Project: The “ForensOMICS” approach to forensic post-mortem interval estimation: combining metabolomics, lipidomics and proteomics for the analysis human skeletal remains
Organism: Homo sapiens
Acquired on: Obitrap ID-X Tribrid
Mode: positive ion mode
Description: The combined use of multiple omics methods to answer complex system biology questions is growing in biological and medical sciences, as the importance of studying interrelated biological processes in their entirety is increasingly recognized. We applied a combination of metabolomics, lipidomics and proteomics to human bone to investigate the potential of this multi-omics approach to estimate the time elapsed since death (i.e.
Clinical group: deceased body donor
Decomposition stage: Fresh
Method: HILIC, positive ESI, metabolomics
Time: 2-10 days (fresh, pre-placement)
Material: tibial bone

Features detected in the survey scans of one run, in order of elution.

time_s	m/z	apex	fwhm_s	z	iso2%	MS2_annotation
304	130.159	1.0e6	14	-	-
306	492.244	1.9e6	6	1	5
306	137.045	2.1e7	6	1	-
306	159.027	2.2e6	5	1	-
309	130.159	1.0e6	3	-	-
310	114.066	4.1e7	2	-	-	C4H8N3O+
312	114.066	5.6e7	3	1	-	C4H8N3O+
312	227.124	2.6e6	7	1	-	C8H15N6O2+
312	115.069	2.6e6	6	1	-
312	136.048	8.4e5	6	-	-
312	115.063	5.9e5	7	1	-
313	130.159	1.0e6	5	-	-
313	114.066	3.4e7	2	1	-	C4H8N3O+
317	114.066	6.6e6	2	-	-	C4H8N3O+
320	130.158	1.0e6	11	-	-
326	104.110	2.0e6	7	-	-
326	173.461	6.3e5	4	-	-
327	104.120	4.4e5	7	-	-
328	104.107	2.1e8	7	1	-	C5H14NO [M]+
328	703.505	2.1e6	2	-	-
328	681.994	2.1e6	2	-	-
328	615.454	1.7e6	2	-	-
328	813.570	1.7e6	2	1	-
328	748.033	1.5e6	2	2	-
328	593.440	1.3e6	4	-	-
328	769.544	1.3e6	2	2	-
328	623.451	1.2e6	2	-	-
328	756.030	1.1e6	2	-	-
328	645.464	1.1e6	2	-	-
328	791.558	1.1e6	2	-	-
328	689.491	1.0e6	2	-	-
328	667.477	9.3e5	2	-	-
328	527.401	8.8e5	6	2	-
328	549.916	8.5e5	2	-	-
328	711.503	8.0e5	4	2	-
328	105.104	7.9e5	5	-	-
328	173.459	7.8e5	2	-	-
328	992.743	7.5e5	3	-	-
328	821.569	7.2e5	5	-	-
328	709.443	7.2e5	4	-	-
328	734.019	7.0e5	2	-	-
328	564.357	6.9e5	2	-	-
328	857.597	6.2e5	2	-	-
328	860.664	6.1e5	3	-	-
328	513.385	5.8e5	5	-	-
328	207.206	5.7e5	3	-	-
328	643.906	5.7e5	4	-	-
328	835.581	5.7e5	3	-	-
328	753.471	5.5e5	4	-	-
328	665.920	5.1e5	2	-	-
328	103.808	4.9e5	3	-	-
328	814.072	4.9e5	7	2	-
328	104.407	4.8e5	4	-	-
328	904.690	4.5e5	6	-	-
328	797.496	4.5e5	4	-	-
328	948.717	4.3e5	6	-	-
328	687.934	4.2e5	2	-	-
330	104.111	2.0e6	7	-	-
330	681.492	1.3e6	13	-	-
330	659.981	1.1e6	6	-	-
330	637.968	1.0e6	4	-	-
330	579.425	9.4e5	2	-	-
330	615.955	9.1e5	2	-	-
330	432.280	7.6e5	2	-	-
330	106.111	6.3e5	7	-	-
330	520.331	5.9e5	2	-	-
330	505.388	5.0e5	2	-	-
330	548.391	4.8e5	3	-	-
330	126.054	4.5e5	5	-	-	C6H8NO2+
330	557.913	4.4e5	4	2	-
332	105.110	6.2e6	2	-	-
333	130.159	1.1e6	11	-	-
342	156.076	5.6e5	6	1	-	C6H10N3O2+
344	126.054	4.3e5	38	-	-	C6H8NO2+
345	130.159	9.7e5	9	-	-
346	137.045	1.1e6	6	1	-
346	703.505	1.0e6	19	-	-
346	557.411	4.7e5	31	-	-
347	130.158	1.1e6	7	-	-
347	231.144	4.8e5	6	1	-	C9H19N4O3+
348	146.081	8.1e5	6	1	-	C6H12NO3+
353	571.427	8.0e5	19	1	-
353	726.020	7.7e5	14	2	-
353	549.414	7.3e5	19	-	-
353	593.942	6.7e5	19	-	-
353	335.131	6.4e5	7	-	-	C13H20N4NaO5+
353	667.978	6.0e5	3	-	-
353	601.438	5.8e5	19	-	-
353	623.952	4.7e5	3	-	-
353	792.059	4.6e5	7	-	-
353	689.991	4.5e5	13	-	-
355	313.150	5.0e5	7	1	-	C13H21N4O5+
361	637.466	1.3e6	12	-	-
361	704.007	8.4e5	28	2	-
361	711.503	5.9e5	8	-	-
361	520.331	4.7e5	48	1	-
361	813.571	4.4e5	2	1	-
366	130.159	8.1e5	2	-	-
369	130.097	1.7e7	6	1	-	C5H12N3O+
369	112.086	2.8e6	7	1	-
369	659.479	1.4e6	19	1	-
369	725.519	1.1e6	18	-	-
369	747.532	1.1e6	14	2	-
369	593.440	1.1e6	27	-	-
369	131.100	8.5e5	8	1	-
369	571.929	7.1e5	11	-	-
369	432.279	6.5e5	48	-	-
369	151.086	6.2e5	5	1	-	C8H11N2O+
369	476.305	6.2e5	47	-	-
369	388.254	6.1e5	48	1	-
369	733.516	5.3e5	11	1	-
369	256.128	5.2e5	10	1	-	C11H18N3O4+
369	384.187	5.2e5	3	1	-
369	712.004	5.0e5	2	-	-
369	643.404	4.8e5	2	-	-
369	508.324	4.4e5	2	-	-
369	682.495	4.4e5	3	-	-
373	104.107	6.5e5	4	-	-
374	198.159	5.5e5	6	1	-	C10H20N3O+
376	130.158	1.2e6	2	-	-
376	104.106	5.5e5	5	-	-	C5H14NO [M]+
376	204.122	4.3e5	7	1	-	Acetylcarnitine, C9H17NO4 [M+H]+
377	217.129	1.6e6	6	1	-
379	130.097	5.9e5	4	-	-	C5H12N3O+
380	687.430	4.6e5	18	-	-
387	130.159	1.3e6	29	-	-
391	493.228	1.2e6	6	1	5
397	146.117	4.9e5	6	1	-	C7H16NO2+
399	309.237	1.6e6	28	-	-	C14H33N2O5+
400	238.079	1.4e6	6	1	-
400	216.097	9.2e5	6	1	-	C8H14N3O4+
400	199.071	6.3e5	6	1	-	C8H11N2O4+
405	173.128	5.2e5	6	3	-
406	137.070	4.4e6	5	1	-	C7H9N2O+
407	549.265	1.2e6	5	1	6	C25H37N6O8+
408	712.328	4.8e5	5	1	9
409	172.119	9.3e5	5	1	-
409	494.810	1.7e6	38	1	4
409	471.794	1.0e6	35	1	4
409	154.108	4.2e5	2	-	-	C6H12N5+
410	493.228	3.2e6	5	1	4
412	275.159	8.5e5	5	1	-
412	154.108	7.9e5	4	1	-	C6H12N5+
412	190.143	6.5e5	6	1	-	C9H20NO3+
414	127.072	4.3e5	5	-	-
417	130.159	8.3e5	11	-	-
420	112.050	1.7e6	5	1	-	Cytosine, C4H5N3O [M+H]+
423	330.165	4.7e5	6	1	-	C14H24N3O6+
423	197.139	4.4e5	6	1	-
426	130.158	8.8e5	5	-	-
438	137.070	1.3e6	5	1	-	1-Methylnicotinamide, C7H9N2O [M]+
439	118.097	1.6e6	5	1	-	C4H12N3O+
441	116.081	1.7e6	5	1	-	C4H10N3O+
441	550.249	1.1e6	5	1	6	C25H36N5O9+
444	329.148	5.1e5	5	1	-
446	129.102	4.3e5	5	1	-	C6H13N2O+
450	146.092	9.7e5	5	1	-	4-guanidinobutanoic acid, C5H11N3O2 [M+H]+
450	159.123	8.8e5	6	1	-	C6H15N4O+
451	141.065	8.0e5	5	1	-
455	713.312	5.9e5	4	1	7
458	164.128	4.5e5	5	1	-	C7H18NO3+
462	313.150	1.5e6	5	1	-	C13H21N4O5+
462	335.131	4.3e5	5	1	-
463	384.187	1.3e6	5	1	3
463	371.203	5.1e5	5	1	-
463	406.169	5.0e5	5	1	-
463	358.208	4.5e5	5	1	-
465	550.249	1.8e6	5	1	5	C25H36N5O9+
466	186.123	1.2e6	5	1	-	C8H16N3O2+
477	338.049	5.9e5	5	-	-
477	713.064	5.3e5	5	1	83
477	285.046	4.9e5	5	-	-
477	340.046	4.6e5	5	-	-
477	711.067	4.3e5	5	1	-
478	150.112	9.6e5	5	1	-
478	159.123	2.7e6	4	1	-	C6H15N4O+
482	159.112	1.1e6	2	1	-	C7H15N2O2+
482	130.159	6.1e5	20	-	-
482	141.958	4.6e5	3	-	-
486	132.101	1.2e6	8	-	-
487	166.086	1.5e6	8	1	-	C9H12NO2+
488	145.108	6.0e6	5	1	-
488	290.846	1.7e6	6	1	31
488	206.885	1.2e6	6	1	23
488	122.924	1.0e6	6	-	-
488	542.730	8.9e5	6	1	52
488	120.080	8.5e5	8	1	-	C8H10N+
488	241.997	7.8e5	6	1	16
488	128.081	7.2e5	5	1	-	C5H10N3O+
488	458.769	6.7e5	6	1	40
493	242.149	4.2e5	5	1	-
498	186.123	4.7e5	5	1	-	C8H16N3O2+
501	132.101	7.1e6	4	1	-	C6H14NO2+
503	144.101	3.7e6	5	1	-	C7H14NO2+
506	118.086	3.9e6	5	1	1
518	229.154	7.0e5	17	-	-	C11H21N2O3+
519	162.112	5.8e6	6	1	-	C7H16NO3+
537	216.145	1.1e6	3	1	-
537	974.810	1.1e6	6	1	6
538	226.951	1.2e7	5	1	1
